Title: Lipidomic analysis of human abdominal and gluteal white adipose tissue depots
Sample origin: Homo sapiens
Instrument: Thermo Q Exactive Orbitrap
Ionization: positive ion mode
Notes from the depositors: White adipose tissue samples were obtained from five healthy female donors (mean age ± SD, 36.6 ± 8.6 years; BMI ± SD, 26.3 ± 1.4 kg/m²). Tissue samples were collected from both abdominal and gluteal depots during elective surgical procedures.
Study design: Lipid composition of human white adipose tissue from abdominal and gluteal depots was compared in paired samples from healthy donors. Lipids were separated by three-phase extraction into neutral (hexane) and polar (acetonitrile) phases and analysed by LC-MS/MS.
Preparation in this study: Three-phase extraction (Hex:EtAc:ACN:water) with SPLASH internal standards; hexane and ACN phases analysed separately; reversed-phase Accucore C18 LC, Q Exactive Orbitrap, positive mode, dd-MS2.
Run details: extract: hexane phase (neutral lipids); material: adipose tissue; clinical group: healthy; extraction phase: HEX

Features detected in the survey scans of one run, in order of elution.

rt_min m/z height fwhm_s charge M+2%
8.27 341.233 7.1e4 147 - -
8.27 262.888 6.3e4 59 - -
8.27 385.155 5.8e4 37 - -
8.32 569.365 2.2e5 21 1 -
8.32 414.184 1.1e5 517 - -
8.32 374.064 7.4e4 117 - -
8.32 448.293 6.0e4 19 - -
8.36 553.392 1.7e6 21 1 5
8.36 428.366 3.9e5 13 - -
8.36 576.467 3.8e5 21 1 -
8.36 427.358 2.3e5 13 - -
8.36 726.023 7.7e4 107 - -
8.36 469.393 6.4e4 59 - -
8.41 450.348 5.4e5 13 - -
8.41 569.386 3.4e5 19 1 -
8.41 564.431 2.9e5 19 1 -
8.45 933.777 9.3e5 11 1 21
8.45 978.835 2.3e5 11 - -
8.45 1192.806 1.7e5 16 - -
8.45 879.746 9.2e4 11 - -
8.45 557.414 8.3e4 93 - -
8.45 411.173 5.8e4 24 - -
8.49 290.867 1.3e5 541 - -
8.49 372.137 1.1e5 451 - -
8.49 400.182 8.3e4 163 - -
8.49 337.236 6.9e4 152 - -
8.54 395.332 4.4e5 13 - -
8.54 948.788 1.6e5 11 - -
8.54 754.655 7.7e4 221 - -
8.54 746.565 6.7e4 91 - -
8.54 866.779 6.2e4 16 - -
8.54 645.468 5.7e4 40 - -
8.58 873.776 5.7e4 40 - -
8.63 494.567 1.7e5 27 1 -
8.63 503.415 7.0e4 35 - -
8.63 409.273 6.6e4 51 - -
8.63 532.883 6.0e4 46 - -
8.63 520.334 5.8e4 30 - -
8.63 460.293 5.4e4 19 - -
8.72 651.868 6.5e4 51 - -
8.72 779.660 6.1e4 21 - -
8.76 409.311 2.6e5 11 - -
8.81 422.343 3.4e5 11 - -
8.81 511.378 7.7e4 24 - -
8.81 446.889 5.6e4 16 - -
8.85 919.817 6.3e4 29 - -
8.85 479.263 6.1e4 21 - -
8.85 905.765 6.0e4 59 - -
8.90 438.348 8.4e5 14 1 -
8.90 416.365 5.7e5 11 - -
8.90 433.368 9.6e4 11 - -
8.90 372.067 7.3e4 99 - -
8.90 349.061 6.7e4 77 - -
8.90 452.235 6.4e4 43 - -
8.90 514.878 5.6e4 24 - -
8.90 825.775 5.3e4 24 - -
8.94 469.367 4.9e5 14 1 -
8.94 431.380 1.2e5 16 - -
8.94 362.291 8.3e4 96 - -
8.94 261.112 7.7e4 144 - -
8.94 483.843 6.9e4 72 - -
8.94 346.881 6.4e4 61 - -
8.98 317.116 7.6e4 83 - -
8.98 866.779 6.4e4 27 - -
8.98 373.900 6.3e4 16 - -
9.03 383.332 1.2e5 43 - -
9.03 417.347 7.2e4 85 - -
9.08 924.272 8.5e5 13 1 71
9.08 652.450 2.7e5 11 - -
9.08 505.353 9.8e4 195 - -
9.08 372.167 6.3e4 64 - -
9.08 765.645 5.5e4 13 - -
9.08 499.080 5.2e4 21 - -
9.12 862.751 8.7e4 160 - -
9.12 888.766 6.6e4 13 - -
9.12 638.472 6.6e4 64 - -
9.12 640.514 6.4e4 29 - -
9.12 878.748 5.7e4 16 - -
9.16 586.439 2.8e5 11 - -
9.16 411.120 6.3e4 38 - -
9.16 448.293 6.0e4 32 - -
9.21 752.605 6.9e4 32 - -
9.21 385.155 6.8e4 43 - -
9.21 585.530 6.4e4 69 - -
9.25 513.419 6.2e4 40 - -
9.30 565.388 1.6e6 19 1 9
9.30 647.424 6.3e5 11 1 -
9.30 738.523 4.4e5 11 - -
9.30 710.492 3.4e5 11 - -
9.30 558.474 2.8e5 24 - -
9.30 640.588 2.5e5 29 1 -
9.30 383.316 2.2e5 21 - -
9.30 436.872 1.3e5 558 - -
9.30 328.358 7.7e4 200 - -
9.30 258.207 6.7e4 56 - -
9.30 429.261 6.4e4 29 - -
9.34 700.235 1.6e6 13 1 46
9.34 547.401 7.6e5 13 1 -
9.34 569.382 6.1e5 11 - -
9.34 592.458 2.1e5 16 - -
9.34 289.274 6.8e4 96 - -
9.34 504.861 6.4e4 54 - -
9.34 754.620 5.8e4 37 - -
9.39 525.393 6.1e4 16 - -
9.39 919.816 5.8e4 19 - -
9.43 554.479 5.4e5 13 1 -
9.43 559.434 4.3e5 11 - -
9.43 485.361 3.0e5 21 1 -
9.43 300.896 2.2e5 726 - -
9.43 314.278 7.9e4 99 - -
9.43 746.565 7.5e4 53 - -
9.43 575.503 7.2e4 13 - -
9.43 656.582 6.5e4 37 - -
9.43 376.271 6.1e4 96 - -
9.48 536.167 1.2e6 19 1 33
9.48 358.855 1.1e5 264 - -
9.48 642.472 8.2e4 149 - -
9.48 269.175 7.7e4 48 - -
9.48 294.215 6.4e4 152 - -
9.52 468.337 1.4e6 13 1 7
9.52 493.390 3.6e5 16 1 -
9.52 277.129 1.2e5 384 - -
9.52 503.413 1.0e5 61 - -
9.52 342.374 8.0e4 157 - -
9.52 337.274 7.7e4 219 - -
9.52 601.441 6.8e4 51 - -
9.52 363.229 6.5e4 64 - -
9.56 607.392 4.5e5 11 - -
9.56 598.507 7.5e4 64 - -
9.56 297.207 7.0e4 53 - -
9.56 726.023 6.3e4 45 - -
9.56 495.835 5.8e4 13 - -
9.61 888.766 9.1e4 21 - -
9.61 401.218 6.5e4 19 - -
9.65 460.335 3.5e5 11 - -
9.65 624.521 1.2e5 37 - -
9.65 462.345 1.1e5 11 - -
9.65 441.888 6.8e4 19 - -
9.65 532.883 6.3e4 19 - -
9.70 417.804 7.8e4 43 - -
9.70 879.748 5.7e4 27 - -
9.79 539.409 2.8e5 35 1 -
9.79 644.494 7.2e4 37 - -
9.79 317.116 7.0e4 43 - -
9.79 490.870 6.3e4 43 - -
9.79 598.445 6.3e4 27 - -
9.83 536.505 2.9e5 11 - -
9.83 557.413 6.9e4 21 - -
9.87 606.511 1.6e5 13 - -
9.87 580.495 1.5e5 16 - -
9.87 562.484 9.1e4 35 - -
9.92 328.082 1.1e5 336 - -
9.92 362.291 6.6e4 27 - -
9.92 682.563 6.4e4 21 - -
9.92 919.817 6.3e4 19 - -
9.92 684.579 5.6e4 29 - -
9.96 647.424 1.4e5 19 - -
9.96 336.129 1.2e5 200 - -
9.96 601.443 9.0e4 29 - -
9.96 758.571 8.7e4 24 - -
10.01 522.599 2.6e5 37 1 -
10.01 457.273 6.5e4 32 - -
10.01 549.489 5.3e4 24 - -
10.05 998.291 6.6e5 11 1 77
10.05 369.888 1.4e5 352 - -
10.05 378.901 6.2e4 19 - -
10.10 519.440 1.9e5 43 - -
10.14 301.142 6.7e5 224 - -
10.14 270.280 9.7e4 152 - -
10.18 335.126 5.2e5 221 - -
10.23 531.487 2.2e5 11 - -
10.23 349.061 6.9e4 21 - -
10.27 509.506 4.3e5 13 - -
10.27 521.319 3.8e5 11 - -
10.27 554.428 1.4e5 27 - -
10.27 624.848 9.6e4 181 - -
10.27 427.847 7.9e4 157 - -
10.27 469.394 6.5e4 64 - -
10.27 369.264 5.9e4 40 - -
10.32 299.111 1.8e5 211 - -
10.32 504.443 1.2e5 11 - -
10.32 881.759 1.2e5 48 - -
10.32 618.350 1.1e5 376 - -
10.32 507.139 8.9e4 165 - -
10.32 656.583 8.5e4 35 - -
10.32 261.112 8.1e4 53 - -
10.32 374.064 7.1e4 29 - -
10.32 546.832 6.6e4 21 - -
10.36 518.458 9.6e5 19 1 -
10.36 473.400 9.1e5 16 1 -
10.36 357.148 8.3e5 21 1 -
10.36 371.163 7.8e5 19 1 -
10.36 531.442 6.6e5 19 1 -
10.36 904.832 3.6e5 513 1 30
10.36 903.822 3.3e5 378 - -
10.36 900.803 2.0e5 104 1 -
10.36 798.646 1.7e5 13 - -
10.36 950.804 1.5e5 11 - -
10.36 872.772 1.4e5 21 1 -
10.36 736.610 1.4e5 24 - -
10.36 511.356 1.3e5 13 - -
10.36 904.763 1.2e5 275 1 -
10.36 442.126 1.1e5 443 - -
10.36 477.098 1.1e5 37 - -
10.36 918.812 1.1e5 354 - -
10.36 396.368 1.1e5 285 - -
10.36 540.427 1.0e5 16 - -
10.36 456.141 9.9e4 27 - -
10.36 641.839 8.9e4 133 - -
10.36 546.465 8.8e4 16 - -
10.36 514.485 8.6e4 35 - -
10.36 916.798 8.3e4 160 - -
10.36 257.100 7.9e4 43 - -
10.36 780.671 7.6e4 165 - -
10.36 659.289 7.5e4 13 - -
10.36 532.883 6.9e4 16 - -
10.36 561.111 6.4e4 13 - -
10.41 369.352 1.6e6 16 1 -
10.41 672.543 4.2e5 16 1 -
10.41 343.132 3.8e5 29 - -
10.41 385.179 3.1e5 19 - -
10.41 524.505 2.9e5 13 - -
10.41 580.495 2.6e5 11 - -
10.41 546.488 2.1e5 13 - -
10.41 879.820 1.8e5 518 - -
10.41 585.451 1.6e5 13 - -
10.41 686.558 1.5e5 13 - -
10.41 852.796 1.4e5 608 - -
10.41 668.547 1.2e5 77 - -
10.41 415.107 1.1e5 147 - -
10.41 497.458 1.1e5 32 - -
10.41 365.278 9.8e4 11 - -
10.41 411.120 8.8e4 45 - -
10.41 795.727 8.5e4 288 - -
10.41 674.412 7.6e4 69 - -
10.41 375.845 7.5e4 21 - -
10.45 780.636 4.4e5 19 1 -
10.45 632.528 3.5e5 13 - -
10.45 369.126 3.4e5 362 - -
10.45 662.502 3.2e5 19 - -
10.45 576.498 2.7e5 11 - -
10.45 447.384 2.6e5 141 1 -
10.45 642.532 2.1e5 45 1 -
10.45 528.500 1.6e5 16 - -
10.45 511.474 1.5e5 43 - -
10.45 331.003 1.4e5 341 - -
10.45 505.864 1.4e5 315 - -
10.45 439.151 1.3e5 328 - -
10.45 259.133 9.8e4 56 - -
10.45 294.241 8.9e4 11 - -
10.45 862.787 7.8e4 56 - -
10.45 472.364 7.2e4 173 - -
10.49 561.450 1.3e6 11 1 -
10.49 774.253 1.2e6 11 1 51
10.49 533.455 2.4e5 19 - -
10.49 477.393 1.2e5 11 - -
10.54 556.494 1.0e6 13 1 -
10.54 577.444 7.4e5 11 - -
10.54 493.123 1.2e5 280 - -
10.58 745.492 1.2e6 13 1 -
10.58 563.467 4.4e5 11 - -
10.58 805.386 2.4e5 13 - -
10.58 751.524 2.4e5 13 - -
10.58 383.316 1.7e5 16 - -
10.58 275.201 1.5e5 69 - -
10.58 1046.654 1.5e5 19 - -
10.58 439.817 1.2e5 94 - -
10.58 325.238 9.4e4 85 - -
10.63 607.392 1.7e6 11 - -
10.63 722.529 1.5e6 19 - -
10.63 752.538 1.2e6 21 1 15
10.63 721.507 8.1e5 19 - -
10.63 706.494 7.2e5 11 1 -
10.63 770.415 7.1e5 11 1 -
10.63 821.409 5.3e5 11 1 -
10.63 743.392 4.3e5 13 - -
10.63 648.429 3.5e5 11 - -
10.63 792.605 2.9e5 11 - -
10.63 750.522 2.1e5 16 - -
10.63 720.513 2.0e5 13 - -
10.63 754.620 1.8e5 35 - -
10.63 751.554 1.7e5 19 - -
10.63 283.227 1.4e5 414 - -
10.63 287.242 1.1e5 29 - -
10.63 377.327 1.1e5 250 - -
10.63 299.222 8.6e4 395 - -
10.67 680.528 1.3e6 13 1 -
10.67 731.492 7.4e5 16 1 -
10.67 835.525 4.9e5 19 1 -
10.67 708.576 4.3e5 19 - -
10.67 780.533 4.2e5 16 - -
10.67 1075.713 4.2e5 21 1 -
10.67 722.502 3.9e5 21 - -
10.67 296.231 2.2e5 812 - -
10.67 670.411 1.9e5 16 - -
10.67 469.394 1.4e5 69 - -
10.67 585.529 1.1e5 61 - -
10.67 329.252 8.1e4 69 - -
10.71 1045.650 2.2e5 19 - -
10.71 668.620 2.0e5 24 - -
10.71 325.201 1.0e5 499 - -
10.71 304.155 8.2e4 112 - -
10.76 564.499 8.4e5 11 - -
10.76 547.473 7.8e5 13 1 -
10.76 280.236 1.6e5 788 - -
10.76 579.428 9.1e4 59 - -
10.76 603.535 8.5e4 24 - -
10.80 608.526 1.5e6 16 1 -
10.80 587.466 1.1e6 14 1 -
10.80 659.984 1.1e5 222 - -
10.80 454.866 7.4e4 75 - -
10.80 333.300 7.3e4 21 - -
10.85 613.481 6.6e5 19 - -
10.85 629.456 1.6e5 16 - -
10.85 337.274 1.6e5 35 - -
10.85 370.296 1.3e5 321 - -
10.85 637.972 1.2e5 163 - -
10.85 615.488 1.1e5 43 - -
10.85 362.291 9.2e4 70 - -
10.85 527.906 9.0e4 78 - -
10.85 330.337 8.3e4 160 - -
10.85 786.602 8.3e4 14 - -
10.85 341.233 7.5e4 72 - -
10.85 411.173 7.0e4 56 - -
10.89 522.526 3.5e5 11 - -
10.89 317.886 1.0e5 155 - -
10.89 340.394 9.1e4 88 - -
10.89 395.289 8.4e4 19 - -
10.94 550.418 1.1e5 123 - -
10.94 306.852 1.0e5 155 - -
10.94 490.871 8.1e4 62 - -
10.94 284.870 7.8e4 67 - -
10.94 862.788 6.7e4 22 - -
10.98 1072.310 5.0e5 11 1 89
10.98 550.219 4.2e5 13 1 -
10.98 598.506 3.3e5 21 1 -
10.98 372.167 8.3e4 80 - -
10.98 446.889 7.3e4 27 - -
11.03 639.497 1.0e6 21 1 -
11.03 655.471 2.1e5 19 1 -
11.03 504.861 7.7e4 67 - -
11.03 396.908 7.5e4 70 - -
11.03 817.574 7.3e4 75 - -
11.07 681.998 1.1e5 72 - -
11.07 256.963 6.8e4 16 - -
11.12 546.456 4.0e5 13 - -
11.12 540.394 2.2e5 13 - -
11.12 760.585 9.3e4 19 - -
11.12 307.857 8.7e4 83 - -
11.12 417.346 8.2e4 83 - -
11.12 371.280 7.9e4 149 - -
11.12 257.190 7.9e4 67 - -
11.16 734.570 9.5e4 16 - -
11.16 514.377 9.3e4 160 - -
11.16 334.876 8.1e4 64 - -
11.21 538.521 8.2e5 11 1 -
11.21 560.503 6.3e5 11 1 -
11.21 520.510 3.1e5 11 - -
11.25 329.252 6.8e4 24 - -
11.30 608.526 1.0e6 13 1 -
11.30 613.482 6.1e5 13 - -
11.30 614.484 3.9e5 56 - -
11.30 624.521 3.4e5 16 1 -
11.30 433.405 2.7e5 11 - -
11.30 629.478 2.1e5 21 - -
11.30 305.913 7.1e4 13 - -
11.34 575.466 1.0e5 19 - -
11.34 349.061 8.7e4 78 - -
11.34 682.563 7.3e4 56 - -
11.34 483.844 6.7e4 24 - -
11.34 722.595 6.5e4 29 - -
11.38 550.630 9.7e4 46 - -
11.38 358.855 9.7e4 152 - -
11.38 461.830 9.2e4 107 - -
11.38 711.598 7.5e4 51 - -
11.43 932.793 9.1e4 19 - -
11.47 686.558 2.0e5 29 - -
11.47 375.322 7.6e4 115 - -
11.47 514.878 6.3e4 19 - -
11.47 341.269 6.2e4 19 - -
11.52 658.542 6.7e5 13 1 14
11.52 663.497 5.0e5 13 - -
11.52 736.610 1.4e5 123 - -
11.52 417.804 6.4e4 16 - -
11.52 513.420 6.1e4 16 - -
11.56 596.527 2.4e5 13 - -
11.56 601.482 2.1e5 11 - -
11.56 535.401 7.0e4 35 - -
11.61 586.505 1.6e5 19 - -
11.61 352.247 1.3e5 310 - -
11.61 385.155 7.7e4 40 - -
11.61 259.916 6.3e4 16 - -
11.61 257.100 6.1e4 16 - -
11.65 848.274 7.4e5 11 1 64
11.65 426.843 8.2e4 72 - -
11.69 452.235 7.7e4 59 - -
11.69 709.826 7.0e4 19 - -
11.69 363.294 6.3e4 27 - -
11.69 836.771 6.2e4 19 - -
11.74 393.299 5.2e5 179 - -
